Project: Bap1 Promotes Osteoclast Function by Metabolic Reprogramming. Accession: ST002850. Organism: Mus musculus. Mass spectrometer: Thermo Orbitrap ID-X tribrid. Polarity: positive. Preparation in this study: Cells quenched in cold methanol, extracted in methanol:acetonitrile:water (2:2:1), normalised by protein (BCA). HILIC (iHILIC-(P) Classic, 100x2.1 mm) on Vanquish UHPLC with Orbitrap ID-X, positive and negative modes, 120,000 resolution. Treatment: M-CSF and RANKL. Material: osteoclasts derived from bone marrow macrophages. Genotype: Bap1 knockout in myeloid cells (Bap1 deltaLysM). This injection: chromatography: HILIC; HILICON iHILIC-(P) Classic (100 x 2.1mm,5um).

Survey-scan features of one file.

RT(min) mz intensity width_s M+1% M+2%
12.45 229.199 3.0e3 31 - -
12.48 194.085 8.3e3 27 - -
12.48 204.138 3.1e3 64 - -
12.48 255.159 2.9e3 15 - -
12.48 100.112 2.3e3 17 - -
12.51 392.845 4.3e3 29 - -
12.51 76.039 2.5e3 17 - -
12.54 274.274 6.7e3 72 - -
12.54 370.863 6.7e3 29 - -
12.54 105.954 4.3e3 126 - -
12.54 454.845 4.0e3 36 - -
12.54 101.060 3.5e3 29 - -
12.54 278.211 3.4e3 100 - -
12.54 311.185 2.6e3 23 - -
12.54 89.107 2.6e3 25 - -
12.57 103.956 8.9e3 89 - -
12.57 139.123 4.1e3 44 - -
12.57 304.892 3.6e3 17 - -
12.61 237.911 6.0e3 106 - -
12.61 308.091 3.4e3 23 - -
12.61 214.180 2.7e3 21 - -
12.61 209.128 2.6e3 21 - -
12.61 199.987 2.5e3 13 - -
12.64 128.954 1.3e5 13 - -
12.64 114.066 6.3e4 13 4 -
12.64 286.881 3.1e4 46 - -
12.64 100.076 2.5e4 15 - -
12.64 202.924 9.1e3 19 - -
12.64 484.827 7.4e3 46 - -
12.64 247.167 6.5e3 118 - -
12.64 158.165 4.5e3 50 - -
12.64 348.881 4.5e3 25 - -
12.64 322.890 3.7e3 42 - -
12.64 281.948 3.5e3 36 - -
12.64 88.051 3.1e3 25 - -
12.64 220.118 2.9e3 21 - -
12.64 115.088 2.4e3 23 - -
12.67 146.980 1.7e5 25 - -
12.67 92.037 1.3e5 23 - -
12.67 146.165 6.5e4 27 - -
12.67 176.093 6.5e4 127 10 -
12.67 136.062 5.9e4 12 - -
12.67 171.113 5.5e4 23 - -
12.67 264.899 5.0e4 69 - -
12.67 131.118 4.5e4 110 - -
12.67 440.863 2.6e4 67 - -
12.67 462.845 1.9e4 64 - -
12.67 228.196 1.6e4 112 - -
12.67 134.071 1.3e4 150 - -
12.67 456.837 9.7e3 46 - -
12.67 111.080 8.4e3 35 - -
12.67 638.809 6.7e3 46 - -
12.67 391.671 6.0e3 31 - -
12.67 106.052 5.4e3 40 - -
12.67 169.076 5.1e3 42 - -
12.67 302.884 3.9e3 147 - -
12.67 172.097 3.5e3 71 - -
12.67 150.066 3.3e3 42 - -
12.67 403.232 3.1e3 10 - -
12.67 161.071 2.8e3 29 - -
12.67 167.107 2.7e3 67 - -
12.67 193.122 2.4e3 17 - -
12.70 132.077 2.2e4 12 - -
12.70 682.773 4.3e3 41 - -
12.70 113.060 3.8e3 27 - -
12.70 127.061 3.8e3 23 - -
12.70 186.124 3.7e3 58 - -
12.70 568.809 3.6e3 29 - -
12.70 183.113 3.6e3 23 - -
12.70 142.098 3.5e3 23 - -
12.70 175.119 3.4e3 37 - -
12.70 175.098 3.1e3 15 - -
12.70 158.012 2.4e3 17 - -
12.70 162.076 2.4e3 38 - -
12.70 140.107 2.0e3 15 - -
12.73 207.124 9.3e3 115 - -
12.73 160.087 3.7e3 42 - -
12.73 147.092 3.2e3 73 - -
12.73 179.093 3.1e3 36 - -
12.73 458.851 3.1e3 13 - -
12.73 182.092 3.0e3 17 - -
12.73 255.945 2.4e3 12 - -
12.77 540.822 5.8e3 52 - -
12.77 500.830 5.5e3 71 - -
12.77 382.869 3.9e3 52 - -
12.77 228.159 3.7e3 44 - -
12.77 164.082 3.4e3 81 - -
12.77 227.128 3.2e3 66 - -
12.77 224.164 3.1e3 77 - -
12.80 102.128 5.9e4 19 - -
12.80 136.062 5.6e4 13 - -
12.80 202.925 9.2e3 25 - -
12.80 415.212 7.5e3 61 - -
12.80 405.200 3.9e3 48 - -
12.80 220.133 3.5e3 46 - -
12.80 546.827 3.4e3 56 - -
12.80 282.897 3.1e3 15 - -
12.80 209.154 3.1e3 41 - -
12.80 161.107 3.0e3 17 - -
12.80 297.242 2.7e3 25 - -
12.80 121.089 2.7e3 27 - -
12.83 88.112 3.8e4 78 - -
12.83 93.045 7.6e3 133 - -
12.83 126.077 6.8e3 82 - -
12.83 108.081 5.0e3 52 - -
12.83 132.056 4.9e3 79 - -
12.83 211.133 4.1e3 131 - -
12.83 149.023 3.0e3 37 - -
12.83 144.985 3.0e3 21 - -
12.86 106.053 4.6e3 39 - -
12.86 171.121 3.4e3 116 - -
12.86 99.044 3.4e3 21 - -
12.86 144.102 3.3e3 64 - -
12.86 107.086 3.2e3 39 - -
12.86 113.035 2.4e3 23 - -
12.86 215.147 2.4e3 29 - -
12.89 74.096 4.6e4 17 5 -
12.89 90.091 2.7e4 37 - -
12.89 194.085 1.1e4 54 - -
12.89 173.479 1.0e4 8 - -
12.89 116.090 5.3e3 87 - -
12.89 308.091 4.8e3 169 - -
12.89 460.849 3.0e3 67 - -
12.93 132.077 2.4e4 8 - -
12.93 104.107 1.3e4 60 - -
12.93 146.118 4.3e3 68 - -
12.93 257.933 4.0e3 79 - -
12.93 197.117 3.5e3 31 - -
12.93 141.114 3.1e3 14 - -
12.93 100.112 2.7e3 25 - -
12.96 92.037 1.0e5 17 - -
12.96 197.137 3.3e3 35 - -
12.96 224.906 3.0e3 15 - -
12.96 171.102 2.3e3 14 - -
12.99 616.827 1.1e4 79 - -
12.99 434.855 7.9e3 112 - -
12.99 324.866 3.9e3 60 - -
12.99 680.765 3.1e3 42 - -
12.99 139.123 3.1e3 33 - -
12.99 140.107 3.1e3 14 - -
12.99 162.112 3.1e3 31 - -
12.99 616.814 2.2e3 19 - -
13.02 119.060 3.5e3 60 - -
13.02 137.107 3.4e3 60 - -
13.02 193.108 2.9e3 19 - -
13.02 160.097 2.8e3 17 - -
13.02 182.117 2.8e3 14 - -
13.02 440.851 2.8e3 25 - -
13.02 301.942 2.5e3 12 - -
13.02 101.060 2.4e3 19 - -
13.02 96.081 2.3e3 39 - -
13.06 432.238 5.4e3 81 - -
13.06 138.103 3.0e3 58 - -
13.06 126.103 2.3e3 17 - -
13.09 74.096 4.8e4 27 - -
13.09 105.045 9.4e3 46 - -
13.09 180.102 4.7e3 70 - -
13.09 153.077 4.2e3 83 - -
13.09 135.055 3.6e3 60 - -
13.09 311.185 2.8e3 21 - -
13.12 198.953 8.1e4 37 - -
13.12 124.084 3.1e3 33 - -
13.12 161.071 3.0e3 13 - -
13.12 251.200 2.3e3 14 - -
13.15 136.062 6.0e4 25 - -
13.15 101.107 4.1e3 169 - -
13.15 161.082 4.0e3 77 - -
13.15 160.087 3.9e3 52 - -
13.15 155.093 2.4e3 14 - -
13.19 92.037 9.2e4 19 - -
13.19 640.785 4.4e3 13 - -
13.19 518.840 3.8e3 52 - -
13.19 143.118 3.6e3 21 - -
13.19 658.783 3.1e3 42 - -
13.19 213.149 2.8e3 29 - -
13.19 134.096 2.5e3 106 - -
13.19 198.113 2.0e3 17 - -
13.22 103.131 4.1e3 116 - -
13.22 169.134 3.7e3 112 - -
13.22 124.041 3.5e3 93 - -
13.22 139.098 2.8e3 25 - -
13.22 137.046 2.4e3 10 - -
13.25 660.791 4.8e3 54 - -
13.25 158.012 3.0e3 27 - -
13.28 114.066 6.7e4 52 - -
13.28 188.176 2.5e4 62 11 -
13.28 154.123 8.6e3 134 - -
13.28 99.044 3.2e3 37 - -
13.28 134.118 2.8e3 64 - -
13.31 102.128 4.6e4 13 - -
13.31 132.077 1.7e4 8 - -
13.31 173.479 1.3e4 12 - -
13.31 202.925 8.3e3 27 - -
13.31 260.915 4.0e3 103 - -
13.31 239.164 3.5e3 46 - -
13.31 193.122 3.4e3 81 - -
13.31 228.159 3.3e3 113 - -
13.31 214.180 2.9e3 15 - -
13.31 255.159 2.8e3 42 - -
13.31 278.925 2.4e3 19 - -
13.31 340.894 2.3e3 17 - -
13.35 198.953 7.9e4 27 - -
13.35 748.827 3.7e3 124 - -
13.35 124.051 2.9e3 27 - -
13.38 139.112 3.1e3 48 - -
13.38 552.857 3.1e3 35 - -
13.38 167.118 2.9e3 25 - -
13.41 162.009 6.8e3 120 - -
13.41 164.007 3.4e3 23 - -
13.41 146.027 3.3e3 44 - -
13.41 382.903 3.0e3 33 - -
13.41 165.066 2.7e3 12 - -
13.44 137.096 7.0e3 72 - -
13.44 280.902 5.7e3 138 - -
13.44 135.092 3.4e3 104 - -
13.44 440.851 3.2e3 74 - -
13.44 210.112 2.7e3 54 - -
13.44 427.378 2.5e3 19 - -
13.47 136.062 5.5e4 19 - -
13.47 204.138 2.6e3 27 - -
13.47 370.863 2.4e3 15 - -
13.51 103.087 4.0e3 79 - -
13.51 618.790 3.2e3 60 - -
13.51 220.133 3.1e3 46 - -
13.51 115.070 3.0e3 42 - -
13.51 178.097 2.5e3 23 - -
13.51 161.071 2.3e3 12 - -
13.54 171.149 8.9e3 89 - -
13.54 124.084 3.9e3 54 - -
13.54 254.175 3.8e3 85 - -
13.57 140.107 2.8e3 25 - -
13.57 299.959 2.4e3 13 - -
13.60 194.084 9.3e3 12 - -
13.60 224.950 3.3e3 66 - -
13.60 107.049 2.9e3 19 - -
13.60 89.035 2.7e3 19 - -
13.63 115.087 6.4e4 37 - -
13.63 237.149 3.3e3 23 - -
13.63 552.845 3.3e3 23 - -
13.63 170.092 3.1e3 84 - -
13.63 208.133 3.0e3 25 - -
13.63 405.200 3.0e3 12 - -
13.63 159.067 2.4e3 35 - -
13.63 296.926 2.2e3 15 - -
13.67 171.113 5.8e4 33 - -
13.67 227.128 3.7e3 12 - -
13.67 113.060 3.5e3 47 - -
13.67 184.133 3.3e3 64 - -
13.67 212.164 3.1e3 94 - -
13.67 106.065 2.8e3 15 - -
13.67 282.897 2.7e3 23 - -
13.67 198.185 2.1e3 15 - -
13.70 146.980 1.4e5 39 - -
13.70 92.037 8.9e4 17 - -
13.70 132.077 2.5e4 8 - -
13.70 130.050 5.9e3 12 - -
13.70 658.783 4.0e3 17 - -
13.70 113.035 3.5e3 33 - -
13.70 498.834 3.5e3 72 - -
13.70 239.164 3.4e3 14 - -
13.70 96.081 2.4e3 17 - -
13.73 596.808 5.9e3 41 - -
13.73 187.108 4.1e3 91 - -
13.73 482.862 3.4e3 76 - -
13.73 137.107 3.3e3 39 - -
13.73 255.159 3.1e3 15 - -
13.73 146.071 3.1e3 12 - -
13.73 594.833 3.0e3 132 - -
13.73 355.954 2.7e3 25 - -
13.73 252.144 2.4e3 14 - -
13.73 228.123 2.2e3 20 - -
13.73 110.097 2.2e3 19 - -
13.73 75.100 2.0e3 17 - -
13.76 194.085 1.8e4 14 - -
13.76 538.827 5.2e3 140 - -
13.76 163.087 3.8e3 88 - -
13.76 173.082 3.6e3 112 - -
13.76 166.123 3.5e3 31 - -
13.76 199.152 3.3e3 48 - -
13.76 182.092 2.8e3 99 - -
13.76 124.051 2.5e3 19 - -
13.80 155.107 3.1e3 87 - -
13.80 143.118 2.7e3 50 - -
13.80 518.841 2.6e3 18 - -
13.80 161.107 2.3e3 15 - -
13.80 215.147 2.0e3 25 - -
13.83 83.060 3.8e4 68 - -
13.83 103.956 8.2e3 14 - -
13.83 140.071 4.2e3 66 - -
13.83 162.103 3.0e3 14 - -
13.83 324.866 2.9e3 12 - -
13.86 102.128 5.8e4 10 - -
13.90 198.953 9.6e4 29 - -
13.90 171.113 7.2e4 20 - -
13.90 131.118 6.2e4 27 - -
13.90 74.096 6.1e4 20 - -
13.90 173.478 5.9e4 8 - -
13.90 81.045 2.9e4 8 - -
13.90 276.196 2.5e4 112 - -
13.90 178.123 1.2e4 127 - -
13.90 168.077 1.1e4 12 - -
13.90 111.080 1.1e4 16 - -
13.90 574.826 9.8e3 21 - -
13.90 277.199 9.8e3 10 - -
13.90 342.876 8.7e3 10 - -
13.90 147.092 7.9e3 8 - -
13.90 574.839 7.7e3 70 - -
13.90 133.076 7.6e3 16 - -
13.90 125.096 7.5e3 18 - -
13.90 297.242 7.2e3 10 - -
13.90 97.065 7.2e3 122 - -
13.90 119.060 7.0e3 14 - -
13.90 124.024 6.0e3 12 - -
13.90 344.228 5.2e3 81 - -
13.90 87.067 5.2e3 37 - -
13.90 164.007 5.1e3 18 - -
13.90 119.086 5.0e3 39 - -
13.90 146.027 4.9e3 21 - -
13.93 149.023 2.5e3 43 - -
13.93 140.093 2.4e3 20 - -
13.96 138.091 1.7e5 29 - -
13.96 640.785 4.3e3 80 - -
13.96 101.060 3.5e3 43 - -
13.96 108.081 3.3e3 25 - -
13.96 792.791 2.5e3 20 - -
13.96 342.137 2.3e3 23 - -
13.99 141.113 1.3e4 8 - -
13.99 181.108 3.6e3 87 - -
13.99 218.949 2.8e3 25 - -
13.99 322.890 2.7e3 37 - -
14.02 136.062 5.7e4 31 - -
14.02 202.925 7.2e3 19 - -
14.02 171.102 3.2e3 54 - -
14.02 726.845 3.1e3 53 - -
14.02 616.814 2.5e3 33 - -
14.06 132.077 3.8e4 8 - -
14.06 104.107 1.3e4 31 - -
14.06 274.910 5.0e3 23 - -
14.06 199.987 4.0e3 109 - -
14.06 161.082 3.3e3 47 - -
14.06 252.144 3.2e3 39 - -
14.06 239.164 3.2e3 23 - -
14.06 161.071 3.1e3 25 - -
14.06 167.048 3.1e3 14 - -
14.06 162.112 2.8e3 19 - -
14.06 108.044 2.6e3 19 - -
14.06 213.148 2.4e3 20 - -
14.06 224.164 2.4e3 27 - -
14.06 139.098 2.3e3 14 - -
14.06 178.086 2.2e3 25 - -
14.06 707.264 2.2e3 17 - -
14.06 99.067 2.1e3 23 - -
14.09 135.055 3.7e3 138 - -
14.09 186.124 2.9e3 19 - -
14.09 572.851 2.7e3 109 - -
14.09 299.258 2.6e3 8 - -
14.12 92.037 6.1e4 8 - -
14.12 685.282 1.6e4 23 - -
14.12 344.142 9.8e3 27 - -
14.12 344.148 8.5e3 29 - -
14.12 302.896 3.6e3 165 - -
14.12 140.107 3.3e3 76 - -
14.12 167.093 3.3e3 12 - -
14.12 144.102 3.2e3 53 - -
14.15 335.926 4.5e3 169 - -
14.15 284.170 2.8e3 18 - -
14.15 331.955 2.1e3 17 - -
14.19 431.126 4.3e3 27 - -
14.19 552.845 3.5e3 45 - -
14.19 135.092 3.3e3 14 - -
14.19 220.118 3.3e3 134 - -
14.19 259.975 2.6e3 10 - -
14.19 442.839 2.3e3 25 - -
14.22 102.128 5.0e4 55 - -
14.22 686.285 4.3e3 27 - -
14.22 412.864 2.7e3 39 - -
14.22 218.940 2.6e3 17 - -
14.22 204.123 2.5e3 20 - -
14.22 550.869 2.1e3 45 - -
14.25 314.928 3.6e3 29 - -
14.25 116.002 2.1e3 19 - -
14.28 165.077 2.0e3 19 - -
14.32 508.286 1.0e4 23 38 -
14.32 296.917 5.0e3 70 - -
14.32 476.852 3.6e3 49 - -
14.32 415.902 2.7e3 25 - -
14.32 102.066 2.3e3 27 - -
14.35 167.048 3.1e3 28 - -
14.38 144.982 1.7e5 12 - -
14.38 74.060 2.1e4 147 - -
14.38 441.271 2.6e3 45 - -
14.38 405.200 2.5e3 37 - -
14.41 299.959 3.5e3 65 - -
14.41 119.040 3.5e3 86 - -
14.41 166.052 3.0e3 62 - -
14.41 126.103 2.7e3 23 - -
14.45 90.091 3.2e4 66 - -
14.45 214.099 3.8e3 12 - -
14.48 98.071 1.6e5 10 - -
14.48 176.093 4.4e4 22 - -
